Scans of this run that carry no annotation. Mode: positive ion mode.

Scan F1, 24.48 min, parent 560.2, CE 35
masses = [277.1,463.1,472.5,473.1,474.3,497.2,513.9,516.2,538.3,542.2]
heights = [30,39,100,57,53,45,28,42,44,54]

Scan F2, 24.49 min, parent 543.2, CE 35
masses = [209.2,351.4,363.2,381.4,395.3,427.1,485.3,499.2,513.2,525.2]
heights = [40,21,45,100,20,14,49,92,29,94]

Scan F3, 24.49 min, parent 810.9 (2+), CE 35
masses = [666.1,680.0,722.2,736.5,737.4,787.8,788.4,1164.5,1165.6,1221.6]
heights = [13,51,8,100,8,10,10,17,8,8]

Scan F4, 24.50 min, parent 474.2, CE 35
masses = [161.1,189.1,207.3,215.1,295.0,305.0,322.2,323.0,335.0,456.5]
heights = [10,40,10,11,23,53,32,100,28,45]

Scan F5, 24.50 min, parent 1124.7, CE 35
masses = [864.5,994.5,995.5,1038.6,1065.6,1066.6,1096.6,1105.8,1106.6]
heights = [2,3,8,3,34,100,4,8,27]

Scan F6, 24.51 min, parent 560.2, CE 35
masses = [397.1,398.3,463.3,472.6,474.2,514.3,516.1,532.7,538.4,542.1]
heights = [42,39,82,39,100,33,68,41,51,38]

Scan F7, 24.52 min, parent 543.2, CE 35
masses = [209.3,334.8,363.2,381.2,409.1,427.1,485.2,499.1,513.2,525.2]
heights = [31,38,28,100,37,38,40,45,23,70]

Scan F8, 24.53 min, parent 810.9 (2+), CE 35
masses = [665.8,679.8,680.4,722.5,736.5,737.4,787.8,788.4,1164.5,1165.5]
heights = [10,32,25,15,100,10,10,9,18,10]

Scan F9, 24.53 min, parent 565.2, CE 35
masses = [331.1,375.0,417.2,435.2,477.2,479.2,521.1]
heights = [3,3,3,9,66,9,100]

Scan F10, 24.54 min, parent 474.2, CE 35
masses = [161.2,189.1,215.0,295.1,305.2,322.3,323.0,334.9,456.6,464.6]
heights = [13,39,12,25,49,22,100,24,43,16]

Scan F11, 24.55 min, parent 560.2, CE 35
masses = [277.2,398.0,457.1,463.0,473.1,491.7,516.1,524.7,538.4,542.2]
heights = [88,65,30,47,38,31,52,73,39,100]

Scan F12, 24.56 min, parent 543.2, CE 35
masses = [191.1,209.1,381.3,395.3,409.3,427.2,484.2,485.1,499.0,525.1]
heights = [44,81,100,57,41,63,36,64,77,96]

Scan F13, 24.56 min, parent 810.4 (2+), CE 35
masses = [665.7,679.7,680.4,722.6,736.5,737.4,788.1,793.4,1065.4,1164.5]
heights = [11,37,27,14,100,12,23,9,8,21]

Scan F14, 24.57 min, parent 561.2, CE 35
masses = [278.2,287.1,399.1,417.2,475.1,479.9,517.3,542.5,543.3,551.7]
heights = [7,6,7,6,11,8,100,8,23,7]

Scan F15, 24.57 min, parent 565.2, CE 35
masses = [331.1,375.1,417.2,435.1,477.2,479.2,521.1]
heights = [3,3,3,10,71,8,100]

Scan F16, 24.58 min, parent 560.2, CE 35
masses = [277.3,314.1,441.8,463.1,473.3,516.0,518.1,524.3,532.6,542.4]
heights = [100,41,37,44,38,80,34,73,32,39]

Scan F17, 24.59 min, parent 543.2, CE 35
masses = [191.2,209.2,363.3,381.3,409.1,427.2,485.3,499.2,513.1,525.2]
heights = [36,28,28,84,43,58,47,68,36,100]

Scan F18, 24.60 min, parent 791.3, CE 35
masses = [299.2,432.2,461.2,585.1,611.2,629.1,747.1,772.5,773.2]
heights = [8,2,2,90,15,16,100,5,41]

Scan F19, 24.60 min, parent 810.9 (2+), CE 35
masses = [666.0,680.0,722.5,736.5,737.4,788.0,1065.4,1164.5,1165.5,1221.5]
heights = [13,46,12,100,7,18,8,19,9,7]

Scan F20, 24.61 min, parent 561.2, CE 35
masses = [313.5,357.2,395.1,398.9,432.2,483.0,517.4,543.3,544.7,554.7]
heights = [8,7,8,10,8,10,100,46,14,9]

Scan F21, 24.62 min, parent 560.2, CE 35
masses = [406.4,440.3,472.6,474.1,478.6,515.0,516.2,538.8,542.2,545.9]
heights = [41,43,68,52,38,38,99,53,100,37]

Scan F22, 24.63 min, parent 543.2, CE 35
masses = [209.1,363.2,381.3,403.0,409.2,427.1,485.2,499.1,507.0,525.0]
heights = [36,56,100,68,72,39,47,45,34,90]

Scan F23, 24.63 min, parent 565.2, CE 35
masses = [375.2,417.1,435.2,477.1,479.1,521.2,547.1]
heights = [3,3,9,70,8,100,2]

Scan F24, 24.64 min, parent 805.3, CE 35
masses = [490.1,522.2,611.1,643.0,652.2,684.1,737.2,755.0,772.5,773.1]
heights = [4,100,7,77,9,89,5,9,3,45]

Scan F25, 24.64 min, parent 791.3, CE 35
masses = [299.2,432.1,461.2,585.1,611.1,629.1,747.1,773.1]
heights = [5,3,3,77,19,12,100,44]

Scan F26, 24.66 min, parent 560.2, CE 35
masses = [397.3,398.1,467.4,472.8,474.2,488.1,502.4,516.0,539.1,542.2]
heights = [91,100,56,75,51,97,57,74,66,52]

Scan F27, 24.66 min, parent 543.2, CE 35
masses = [209.2,363.3,381.3,403.1,409.1,427.3,485.1,499.2,506.8,525.1]
heights = [34,47,47,33,49,26,42,57,36,100]

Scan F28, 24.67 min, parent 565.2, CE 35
masses = [331.1,375.2,417.1,435.2,477.3,479.3,521.1,547.2]
heights = [3,3,3,10,75,8,100,2]

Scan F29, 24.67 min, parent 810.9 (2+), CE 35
masses = [665.8,679.8,680.4,736.3,736.9,787.8,788.5,1065.4,1164.5,1165.5]
heights = [19,59,39,100,77,17,16,14,32,16]

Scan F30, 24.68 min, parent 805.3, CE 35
masses = [490.2,520.3,522.2,611.2,643.1,652.2,684.1,737.1,755.1,773.1]
heights = [3,3,100,6,80,14,92,6,8,51]

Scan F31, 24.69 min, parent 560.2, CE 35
masses = [463.2,470.5,472.6,474.6,498.9,516.1,528.7,538.3,542.3,548.1]
heights = [52,24,82,24,58,100,28,44,62,27]

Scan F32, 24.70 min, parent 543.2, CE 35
masses = [209.2,333.4,363.3,381.0,395.1,409.2,427.0,499.2,512.9,525.1]
heights = [56,16,22,39,14,20,26,38,21,100]

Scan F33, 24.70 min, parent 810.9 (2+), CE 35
masses = [680.0,722.6,736.5,737.3,787.8,788.4,1065.5,1164.5,1165.5,1221.5]
heights = [59,15,100,12,11,10,9,20,11,10]

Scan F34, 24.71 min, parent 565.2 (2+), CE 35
masses = [331.1,375.0,417.2,435.2,477.2,479.2,521.2,547.1]
heights = [4,6,3,11,90,9,100,2]

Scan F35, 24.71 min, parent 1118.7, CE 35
masses = [449.9,617.3,1023.9,1057.2,1079.7,1091.3,1096.8,1098.8,1100.4,1103.4]
heights = [27,22,31,41,100,31,77,65,36,22]

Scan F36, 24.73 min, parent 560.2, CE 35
masses = [334.3,426.1,456.8,463.2,469.7,515.5,516.3,541.3,542.2,551.2]
heights = [57,29,27,38,30,34,100,28,53,37]

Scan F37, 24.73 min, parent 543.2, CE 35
masses = [191.1,209.2,317.1,363.3,381.2,402.8,426.8,499.3,513.0,525.2]
heights = [8,100,9,12,41,9,13,39,17,55]

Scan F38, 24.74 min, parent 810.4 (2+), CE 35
masses = [666.0,679.8,680.4,722.5,736.5,788.1,793.2,1065.5,1164.5,1165.5]
heights = [17,31,28,13,100,16,9,7,17,10]

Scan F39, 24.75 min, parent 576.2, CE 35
masses = [207.2,208.2,287.2,414.3,476.3,531.7,532.4,551.7,558.4,561.5]
heights = [60,41,38,48,79,81,100,58,81,73]

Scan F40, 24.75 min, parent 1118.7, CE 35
masses = [903.5,986.4,1003.6,1025.7,1072.7,1085.4,1086.3,1087.0,1100.6,1102.5]
heights = [56,35,30,46,33,100,33,60,35,71]

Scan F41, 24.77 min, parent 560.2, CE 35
masses = [398.3,414.1,472.8,510.2,517.6,532.3,536.3,538.1,541.5,542.3]
heights = [53,28,71,38,42,26,33,88,100,41]

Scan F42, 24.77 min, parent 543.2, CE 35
masses = [193.2,209.3,317.1,334.7,381.2,498.2,499.1,507.1,524.8,525.4]
heights = [12,100,11,11,51,15,40,20,43,46]

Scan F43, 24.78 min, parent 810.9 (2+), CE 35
masses = [666.1,680.0,722.5,736.5,737.4,787.8,788.5,1164.5,1165.5,1221.5]
heights = [15,60,18,100,14,11,11,20,11,9]

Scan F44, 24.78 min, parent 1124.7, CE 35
masses = [864.5,994.5,995.5,1038.6,1065.5,1066.5,1067.6,1096.7,1105.9,1106.6]
heights = [3,4,6,4,23,100,2,3,8,23]

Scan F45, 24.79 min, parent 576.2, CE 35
masses = [207.1,258.1,289.4,429.2,531.0,532.2,541.1,557.2,558.2,566.9]
heights = [67,31,31,31,35,100,77,43,63,47]

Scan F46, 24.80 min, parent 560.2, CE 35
masses = [191.2,275.3,462.5,466.8,472.6,510.4,515.8,518.1,537.8,538.9]
heights = [36,30,59,43,100,55,60,43,53,40]

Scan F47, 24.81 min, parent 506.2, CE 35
masses = [325.2,337.2,458.0,458.8,470.8,488.2,489.1]
heights = [36,13,14,100,24,3,5]

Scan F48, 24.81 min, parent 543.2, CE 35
masses = [209.1,363.4,380.7,381.3,427.1,485.1,499.2,506.8,513.0,525.3]
heights = [86,26,18,100,60,18,62,21,30,65]

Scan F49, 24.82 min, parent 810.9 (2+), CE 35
masses = [666.0,680.0,722.6,736.3,736.9,787.8,788.5,1065.4,1164.5,1165.5]
heights = [30,94,28,100,80,17,17,16,28,17]

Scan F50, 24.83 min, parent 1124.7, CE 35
masses = [994.6,995.7,1038.7,1065.6,1066.6,1067.7,1096.8,1105.7,1106.6]
heights = [5,6,4,37,100,3,3,11,21]

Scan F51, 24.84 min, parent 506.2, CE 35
masses = [325.1,337.2,355.0,458.1,458.8,470.3,470.9,489.0]
heights = [34,14,2,13,100,3,19,3]

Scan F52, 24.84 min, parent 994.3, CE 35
masses = [687.3,768.4,771.5,785.5,819.5,863.4,898.9,928.6,964.3,976.6]
heights = [9,14,11,8,13,100,8,8,7,13]

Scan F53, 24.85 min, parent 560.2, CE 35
masses = [405.1,465.1,472.4,516.3,517.1,524.4,538.5,542.2,545.8,547.9]
heights = [61,31,74,77,76,39,86,100,27,73]

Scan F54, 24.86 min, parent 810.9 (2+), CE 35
masses = [666.0,680.0,722.5,736.5,737.4,787.8,788.5,1164.5,1165.5,1221.5]
heights = [19,56,10,100,11,12,11,18,9,9]

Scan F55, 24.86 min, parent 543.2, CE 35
masses = [209.1,363.3,381.3,427.1,484.6,498.6,499.3,506.7,513.1,525.2]
heights = [41,42,77,100,20,32,99,25,67,80]

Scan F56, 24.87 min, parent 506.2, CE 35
masses = [325.1,337.0,458.2,458.9,470.7,488.9]
heights = [37,13,29,100,28,4]

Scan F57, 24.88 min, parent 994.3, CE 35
masses = [477.3,708.7,722.5,831.3,863.4,878.1,894.7,949.6,962.2,976.2]
heights = [11,9,8,8,100,9,8,9,8,12]

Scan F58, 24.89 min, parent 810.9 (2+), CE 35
masses = [666.0,680.0,722.4,736.3,736.9,788.1,793.7,1065.5,1164.5,1165.5]
heights = [19,84,11,100,73,29,13,13,27,18]

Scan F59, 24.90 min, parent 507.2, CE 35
masses = [325.1,326.2,338.1,458.3,459.1,459.7,471.4,472.0,488.9,490.0]
heights = [10,24,17,10,23,100,7,25,4,4]

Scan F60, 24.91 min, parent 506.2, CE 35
masses = [325.1,337.1,458.2,458.8,470.2,470.8,489.0]
heights = [44,16,34,100,3,25,7]

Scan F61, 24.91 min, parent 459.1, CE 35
masses = [245.4,325.1,371.3,373.3,400.1,413.0,415.1,440.3,441.1,449.5]
heights = [3,33,9,4,3,4,100,3,11,7]

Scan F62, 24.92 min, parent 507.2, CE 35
masses = [325.0,326.1,337.4,338.1,458.8,459.8,463.1,471.2,471.9,489.2]
heights = [7,34,5,15,14,100,6,5,26,4]

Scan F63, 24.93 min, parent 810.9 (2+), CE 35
masses = [665.8,679.8,680.4,722.6,736.5,737.4,788.0,793.2,1164.5,1165.5]
heights = [11,30,25,14,100,8,16,7,16,10]

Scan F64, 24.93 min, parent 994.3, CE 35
masses = [512.1,635.2,638.3,685.3,819.6,863.5,878.6,962.6,976.0,978.7]
heights = [6,6,8,8,10,100,6,17,14,6]

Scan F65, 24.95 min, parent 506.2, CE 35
masses = [325.2,337.1,458.6,470.2,470.9,489.1]
heights = [31,14,100,3,19,4]

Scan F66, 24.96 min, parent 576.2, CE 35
masses = [207.2,286.1,335.0,452.3,453.3,500.5,516.6,526.5,532.3,540.8]
heights = [87,59,59,36,100,38,58,37,79,40]

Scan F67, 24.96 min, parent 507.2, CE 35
masses = [325.1,326.2,338.2,458.4,459.1,459.8,463.2,471.2,471.9,489.4]
heights = [8,26,11,12,16,100,8,8,20,8]

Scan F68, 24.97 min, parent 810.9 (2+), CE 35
masses = [666.0,680.0,722.6,736.5,737.5,788.0,1065.4,1164.5,1165.5,1221.5]
heights = [15,55,12,100,11,28,8,18,11,8]

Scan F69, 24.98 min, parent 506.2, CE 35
masses = [325.1,337.1,457.9,458.7,470.3,471.0,488.3,489.1]
heights = [33,14,10,100,4,24,3,4]

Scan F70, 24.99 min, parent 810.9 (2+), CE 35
masses = [666.0,679.7,680.4,722.3,736.3,737.0,788.0,1065.4,1164.5,1165.6]
heights = [25,49,42,20,100,73,24,12,30,17]

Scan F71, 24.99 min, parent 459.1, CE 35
masses = [244.5,325.1,343.2,371.2,373.0,413.0,415.2,420.6,441.2,449.5]
heights = [7,39,8,18,7,10,100,6,20,14]

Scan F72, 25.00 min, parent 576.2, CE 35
masses = [207.2,208.1,286.1,414.1,452.5,453.1,531.6,532.4,548.3,558.5]
heights = [71,30,29,39,30,100,52,57,31,69]

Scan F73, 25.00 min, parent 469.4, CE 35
masses = [381.2,383.0,425.1,437.3,438.7,441.3,447.2,451.2,452.0,459.8]
heights = [39,8,100,9,14,10,8,42,14,18]

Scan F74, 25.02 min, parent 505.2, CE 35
masses = [325.1,337.2,458.1,458.8,462.2,470.8,488.1,489.0]
heights = [32,14,15,100,2,31,4,3]

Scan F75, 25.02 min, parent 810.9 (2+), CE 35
masses = [666.0,679.8,680.4,722.6,736.7,788.0,793.2,1164.5,1165.5,1221.5]
heights = [13,34,20,11,100,17,8,15,7,7]

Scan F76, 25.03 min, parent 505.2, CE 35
masses = [289.0,313.6,335.4,419.0,432.6,461.3,470.0,486.5,487.2,488.0]
heights = [55,34,44,73,38,100,39,50,77,42]

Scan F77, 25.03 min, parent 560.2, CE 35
masses = [393.2,398.3,498.2,502.9,516.2,526.9,528.1,538.3,545.2,550.6]
heights = [53,43,38,50,83,39,100,62,73,40]

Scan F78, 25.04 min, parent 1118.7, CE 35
masses = [591.2,1036.0,1068.4,1073.7,1077.3,1090.7,1095.5,1098.1,1100.2,1102.7]
heights = [26,43,45,100,58,28,40,40,36,42]

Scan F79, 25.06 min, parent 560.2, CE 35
masses = [397.6,398.7,413.1,424.0,436.2,472.8,515.5,516.2,542.3,544.0]
heights = [46,52,25,32,28,100,32,48,59,35]

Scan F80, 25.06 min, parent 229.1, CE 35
masses = [116.1,127.2,129.3,156.3,169.3,173.4,183.0,188.1,208.6,211.2]
heights = [26,49,19,18,18,21,31,33,24,100]

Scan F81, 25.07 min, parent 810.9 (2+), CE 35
masses = [666.0,680.0,722.6,736.5,737.3,787.8,788.5,793.0,1164.5,1165.4]
heights = [13,50,11,100,9,7,9,9,13,9]

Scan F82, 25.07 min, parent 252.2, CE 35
masses = [207.2]
heights = [100]

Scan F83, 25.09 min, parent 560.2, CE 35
masses = [311.9,334.7,398.4,463.3,472.9,480.1,516.1,534.8,542.1,543.7]
heights = [85,72,62,90,100,48,73,47,90,94]

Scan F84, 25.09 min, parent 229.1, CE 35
masses = [97.2,116.4,121.1,129.2,135.5,157.1,160.2,161.2,193.4,211.0]
heights = [10,65,14,17,17,13,14,12,17,100]

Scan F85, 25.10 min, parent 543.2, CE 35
masses = [191.2,209.1,335.1,381.2,421.1,481.1,499.1,507.1,524.6,525.3]
heights = [74,100,15,12,19,29,15,11,22,15]

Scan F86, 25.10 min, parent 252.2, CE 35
masses = [207.2]
heights = [100]

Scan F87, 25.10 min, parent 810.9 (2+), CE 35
masses = [666.0,680.0,723.0,736.3,736.9,788.1,1065.5,1164.5,1165.4,1221.5]
heights = [31,83,15,100,90,40,15,32,19,14]

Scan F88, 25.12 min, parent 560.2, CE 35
masses = [320.3,384.4,404.8,456.3,472.1,516.1,517.6,538.7,542.2,543.1]
heights = [28,23,24,53,30,72,24,31,100,30]

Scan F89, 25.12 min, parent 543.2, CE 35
masses = [191.3,209.2,334.9,363.5,381.1,395.1,421.3,499.3,513.3,525.2]
heights = [50,100,26,24,53,17,17,42,19,70]

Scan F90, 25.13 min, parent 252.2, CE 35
masses = [207.2]
heights = [100]

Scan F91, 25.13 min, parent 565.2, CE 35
masses = [313.2,331.1,375.1,417.2,435.2,477.2,479.2,503.2,521.2]
heights = [2,4,3,5,5,100,6,2,97]

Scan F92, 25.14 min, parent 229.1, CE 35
masses = [116.2,127.1,130.5,143.0,158.2,159.2,170.0,193.2,201.1,211.0]
heights = [34,30,29,33,30,33,39,57,100,94]

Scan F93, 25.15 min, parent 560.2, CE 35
masses = [397.1,398.3,473.0,473.9,480.4,499.2,516.3,517.3,532.1,538.7]
heights = [26,63,85,40,40,25,100,30,35,38]

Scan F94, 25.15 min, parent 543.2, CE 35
masses = [191.1,209.2,335.0,363.4,381.2,421.1,480.9,499.3,507.0,525.1]
heights = [46,100,37,24,63,25,24,24,38,83]

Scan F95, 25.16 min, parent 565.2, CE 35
masses = [331.0,375.0,417.2,435.2,459.1,477.2,479.1,521.2]
heights = [6,3,4,6,2,94,7,100]

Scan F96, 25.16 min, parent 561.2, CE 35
masses = [352.4,442.2,462.3,471.0,472.9,517.1,518.2,533.8,543.3,546.3]
heights = [29,25,28,41,25,100,33,47,33,29]

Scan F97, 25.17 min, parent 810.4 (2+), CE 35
masses = [665.9,680.0,722.6,736.5,737.4,787.7,788.4,793.1,1164.5,1165.6]
heights = [14,57,14,100,8,11,14,9,19,10]

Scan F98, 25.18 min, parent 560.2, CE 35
masses = [190.1,263.2,474.2,491.8,514.8,532.4,533.5,542.1,543.3,550.8]
heights = [74,46,100,67,55,79,56,48,93,49]

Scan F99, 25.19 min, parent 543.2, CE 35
masses = [191.2,209.2,363.3,379.4,380.2,381.3,417.2,444.1,499.2,525.0]
heights = [58,66,26,42,100,81,34,34,38,81]

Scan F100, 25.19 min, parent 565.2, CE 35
masses = [253.0,313.1,331.0,375.1,417.1,435.2,477.2,479.1,503.1,521.1]
heights = [2,2,6,3,6,5,95,6,2,100]

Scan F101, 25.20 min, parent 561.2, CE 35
masses = [269.1,393.2,398.7,399.3,464.2,501.3,517.2,533.2,539.5,543.1]
heights = [20,37,21,24,25,26,100,41,22,31]

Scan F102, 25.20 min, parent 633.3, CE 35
masses = [287.2,460.1,478.1,510.1,583.3,589.2,601.1]
heights = [3,10,4,85,2,4,100]

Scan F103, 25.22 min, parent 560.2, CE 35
masses = [441.0,458.2,471.7,500.3,516.1,524.4,532.1,533.4,541.5,551.0]
heights = [63,72,64,48,64,100,43,90,56,81]

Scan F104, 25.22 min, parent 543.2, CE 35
masses = [191.2,306.2,363.3,379.4,380.2,381.2,444.3,499.1,524.7,525.4]
heights = [25,30,73,25,86,100,30,72,30,49]

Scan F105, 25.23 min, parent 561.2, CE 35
masses = [309.9,364.8,381.5,399.2,433.2,473.0,504.7,517.4,532.6,553.0]
heights = [13,17,10,22,26,16,11,100,18,26]

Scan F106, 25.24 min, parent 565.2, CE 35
masses = [252.9,287.2,313.0,331.1,375.1,417.2,435.2,477.1,479.1,521.1]
heights = [2,2,3,7,4,5,5,95,5,100]

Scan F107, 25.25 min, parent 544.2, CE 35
masses = [363.3,381.2,382.2,444.1,482.0,500.3,508.0,517.8,525.4,526.0]
heights = [34,80,39,24,27,30,51,23,50,100]

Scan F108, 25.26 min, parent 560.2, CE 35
masses = [424.8,443.9,463.6,464.3,501.4,515.9,533.6,538.9,542.0,547.7]
heights = [58,31,43,37,35,100,31,100,51,34]

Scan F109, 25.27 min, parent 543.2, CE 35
masses = [363.2,379.3,380.2,381.1,430.2,431.3,444.2,445.2,499.1,525.2]
heights = [27,41,49,50,43,28,63,28,100,69]

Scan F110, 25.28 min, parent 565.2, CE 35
masses = [287.2,313.1,331.1,375.1,417.1,435.2,477.2,479.2,503.2,521.1]
heights = [2,3,8,5,6,6,97,8,2,100]

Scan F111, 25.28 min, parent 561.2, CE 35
masses = [219.2,399.2,443.5,471.1,475.2,488.5,496.9,517.3,531.1,543.2]
heights = [24,14,14,23,14,17,16,100,16,34]

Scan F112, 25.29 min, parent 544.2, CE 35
masses = [380.5,381.4,382.2,428.1,446.2,482.3,493.6,500.0,513.2,526.1]
heights = [16,25,14,19,18,13,16,56,19,100]

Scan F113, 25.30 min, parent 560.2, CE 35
masses = [390.3,463.2,472.9,474.0,488.9,501.2,505.5,516.2,541.9,548.2]
heights = [17,23,100,15,21,38,22,33,34,23]

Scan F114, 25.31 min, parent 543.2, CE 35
masses = [363.2,379.2,381.3,431.2,443.3,444.2,445.0,457.2,499.1,525.2]
heights = [14,14,46,28,15,21,14,14,100,44]

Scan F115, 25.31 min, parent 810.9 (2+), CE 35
masses = [666.0,679.8,680.4,722.3,736.5,788.0,793.6,1164.5,1165.5,1221.6]
heights = [16,38,16,10,100,17,8,15,8,7]

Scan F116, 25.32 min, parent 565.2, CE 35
masses = [253.0,287.2,313.1,331.2,375.1,417.2,435.3,477.1,479.1,521.1]
heights = [2,3,2,10,16,5,6,84,7,100]

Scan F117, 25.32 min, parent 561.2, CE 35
masses = [367.1,380.8,431.2,473.3,475.3,487.2,517.2,532.2,543.2,544.3]
heights = [45,24,25,17,22,23,100,24,44,16]

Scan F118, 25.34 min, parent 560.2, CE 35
masses = [398.2,405.0,457.7,473.3,479.5,483.3,497.8,501.2,538.0,539.1]
heights = [45,23,59,33,26,19,22,44,60,100]

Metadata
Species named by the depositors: Arabidopsis thaliana
MS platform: LTQ-FT (Thermo Fisher Scientific)
Sample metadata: isolate: KDRI2022_SE20_AT0001; tissue: leaf; organism: Arabidopsis thaliana; genotype: wild-type
Title: Arabidopsis thaliana leaf metabolite analysis for a software test
